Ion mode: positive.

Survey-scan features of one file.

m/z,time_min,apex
433.105,4.20,1.0e3
623.111,4.20,3.4e2
697.084,4.20,2.7e2
1245.235,4.20,2.4e2
489.026,4.20,1.7e2
617.142,4.21,1.9e2
648.073,4.21,1.6e2
449.104,4.25,1.9e2
140.951,4.25,1.1e2
741.211,4.30,1.1e2
741.217,4.30,1.4e2
510.172,4.31,1.3e2
186.966,4.34,1.1e2
383.136,4.41,1.0e3
384.135,4.41,4.4e2
160.042,4.41,2.0e2
365.112,4.41,1.7e2
206.077,4.41,1.5e2
223.102,4.41,1.2e2
233.088,4.41,1.2e2
111.017,4.42,1.3e2
160.073,4.46,2.4e2
160.075,4.47,1.6e2
186.965,4.49,1.3e2
434.110,4.54,1.4e3
530.052,4.54,7.7e2
601.147,4.54,2.6e2
1069.187,4.54,1.8e2
528.052,4.54,1.8e2
1068.197,4.54,1.7e2
674.105,4.54,1.7e2
632.074,4.54,1.5e2
921.127,4.54,1.4e2
1211.247,4.54,1.3e2
433.097,4.55,4.1e3
580.165,4.55,3.8e3
676.108,4.55,6.3e2
1213.248,4.55,5.1e2
571.080,4.55,3.0e2
681.090,4.55,2.6e2
1791.411,4.55,2.2e2
287.050,4.55,2.1e2
717.135,4.55,2.1e2
1064.182,4.55,1.3e2
694.114,4.56,1.6e2
138.978,4.65,1.2e2
346.994,4.72,4.5e2
355.111,4.74,1.7e2
138.977,4.77,1.1e2
186.966,4.78,1.1e2
355.109,4.81,1.7e2
903.141,4.82,1.3e2
225.071,4.83,5.3e2
735.077,4.83,3.2e2
396.031,4.83,3.1e2
319.021,4.83,2.9e2
341.075,4.83,2.5e2
379.036,4.83,2.2e2
415.966,4.83,1.2e2
323.068,4.83,1.1e2
715.017,4.83,1.1e2
398.021,4.83,1.1e2
737.077,4.84,1.7e3
394.035,4.84,7.1e2
208.066,4.84,6.3e2
340.071,4.84,6.3e2
1077.153,4.84,5.2e2
438.025,4.84,4.5e2
231.971,4.84,3.8e2
397.004,4.84,3.7e2
363.062,4.84,3.0e2
175.036,4.84,2.4e2
339.064,4.84,2.4e2
703.140,4.84,2.1e2
395.031,4.84,1.9e2
647.121,4.84,1.7e2
355.006,4.84,1.7e2
233.967,4.84,1.6e2
436.017,4.84,1.5e2
358.105,4.84,1.4e2
207.410,4.84,1.3e2
730.073,4.84,1.2e2
392.037,4.84,1.1e2
350.110,4.85,1.2e2
182.185,4.90,6.0e2
379.037,4.90,1.8e2
358.107,4.90,1.6e2
341.079,4.90,1.4e2
207.056,4.91,1.4e3
396.998,4.91,1.1e3
737.076,4.91,1.0e3
436.009,4.91,2.2e2
363.062,4.91,2.1e2
435.016,4.91,1.7e2
735.076,4.91,1.6e2
730.074,4.91,1.3e2
574.026,4.93,8.1e2
571.022,4.93,1.1e2
578.021,4.93,1.1e2
350.108,4.94,1.3e3
